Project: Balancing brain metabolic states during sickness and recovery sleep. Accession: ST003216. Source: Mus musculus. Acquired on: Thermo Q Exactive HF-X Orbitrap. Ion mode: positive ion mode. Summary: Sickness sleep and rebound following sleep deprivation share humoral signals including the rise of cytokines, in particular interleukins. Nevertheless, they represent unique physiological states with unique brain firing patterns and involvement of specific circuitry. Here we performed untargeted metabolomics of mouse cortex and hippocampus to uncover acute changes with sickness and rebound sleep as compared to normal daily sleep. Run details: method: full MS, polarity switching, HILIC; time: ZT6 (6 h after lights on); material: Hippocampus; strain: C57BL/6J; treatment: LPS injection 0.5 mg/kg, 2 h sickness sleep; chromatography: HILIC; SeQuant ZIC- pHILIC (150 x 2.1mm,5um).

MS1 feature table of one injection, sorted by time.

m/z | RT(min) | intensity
124.079 | 8.38 | 4.2e5
309.094 | 8.38 | 4.0e5
365.160 | 8.38 | 2.9e5
116.143 | 8.38 | 2.9e5
331.153 | 8.38 | 2.7e5
148.004 | 8.39 | 2.2e6
78.067 | 8.39 | 2.1e6
245.080 | 8.39 | 1.6e6
212.120 | 8.39 | 1.1e6
398.033 | 8.39 | 5.6e5
301.986 | 8.39 | 3.7e5
121.062 | 8.39 | 3.6e5
163.978 | 8.39 | 3.6e5
420.126 | 8.39 | 3.4e5
127.080 | 8.39 | 2.8e5
118.123 | 8.41 | 5.2e6
143.048 | 8.41 | 3.3e6
212.101 | 8.41 | 1.3e6
212.090 | 8.41 | 1.2e6
773.076 | 8.41 | 8.2e5
523.047 | 8.41 | 6.8e5
495.109 | 8.41 | 5.0e5
276.192 | 8.41 | 4.4e5
620.123 | 8.41 | 4.0e5
203.139 | 8.41 | 3.1e5
120.054 | 8.43 | 8.0e5
247.129 | 8.43 | 3.7e5
125.065 | 8.43 | 3.7e5
552.083 | 8.43 | 3.3e5
100.112 | 8.43 | 3.1e5
124.087 | 8.45 | 3.9e6
241.129 | 8.45 | 2.7e6
212.090 | 8.45 | 1.5e6
212.070 | 8.45 | 1.2e6
212.119 | 8.45 | 8.1e5
212.087 | 8.45 | 6.2e5
125.000 | 8.45 | 6.1e5
301.068 | 8.45 | 4.8e5
250.090 | 8.45 | 4.8e5
212.104 | 8.45 | 4.1e5
205.118 | 8.45 | 3.5e5
171.096 | 8.45 | 3.5e5
283.058 | 8.45 | 3.4e5
131.118 | 8.45 | 2.8e5
106.086 | 8.45 | 2.7e5
170.058 | 8.47 | 3.9e6
810.132 | 8.47 | 3.9e5
134.045 | 8.47 | 3.2e5
464.143 | 8.47 | 3.1e5
191.103 | 8.49 | 3.5e6
259.107 | 8.49 | 2.8e6
876.109 | 8.49 | 1.7e6
442.128 | 8.49 | 1.3e6
111.080 | 8.49 | 4.3e5
249.185 | 8.49 | 4.2e5
98.984 | 8.51 | 1.7e6
393.077 | 8.51 | 1.2e6
698.099 | 8.51 | 6.2e5
126.019 | 8.52 | 4.7e6
376.051 | 8.52 | 3.4e6
813.602 | 8.52 | 1.1e6
634.593 | 8.52 | 1.0e6
518.092 | 8.52 | 9.9e5
768.121 | 8.52 | 8.7e5
689.585 | 8.52 | 7.5e5
252.036 | 8.52 | 7.4e5
203.055 | 8.52 | 4.9e5
169.044 | 8.52 | 4.3e5
626.080 | 8.54 | 5.4e6
126.025 | 8.54 | 5.2e6
126.011 | 8.54 | 5.2e6
127.021 | 8.54 | 4.8e6
751.094 | 8.54 | 2.3e6
233.113 | 8.54 | 1.2e6
126.028 | 8.54 | 7.6e5
938.616 | 8.54 | 7.3e5
314.146 | 8.54 | 5.4e5
98.984 | 8.56 | 2.7e6
108.011 | 8.56 | 2.7e6
127.019 | 8.56 | 1.8e6
469.197 | 8.56 | 8.9e5
261.604 | 8.58 | 3.8e6
174.087 | 8.58 | 1.9e6
262.605 | 8.58 | 1.7e6
688.587 | 8.58 | 1.6e6
240.099 | 8.58 | 1.2e6
877.108 | 8.58 | 1.1e6
440.061 | 8.58 | 7.0e5
697.100 | 8.58 | 6.8e5
86.095 | 8.58 | 4.1e5
361.087 | 8.60 | 4.6e6
283.110 | 8.60 | 3.8e6
515.212 | 8.60 | 3.4e6
86.096 | 8.60 | 1.5e6
752.093 | 8.60 | 7.9e5
344.073 | 8.60 | 7.1e5
166.062 | 8.60 | 5.3e5
203.139 | 8.60 | 5.1e5
71.072 | 8.60 | 4.0e5
336.087 | 8.62 | 5.4e6
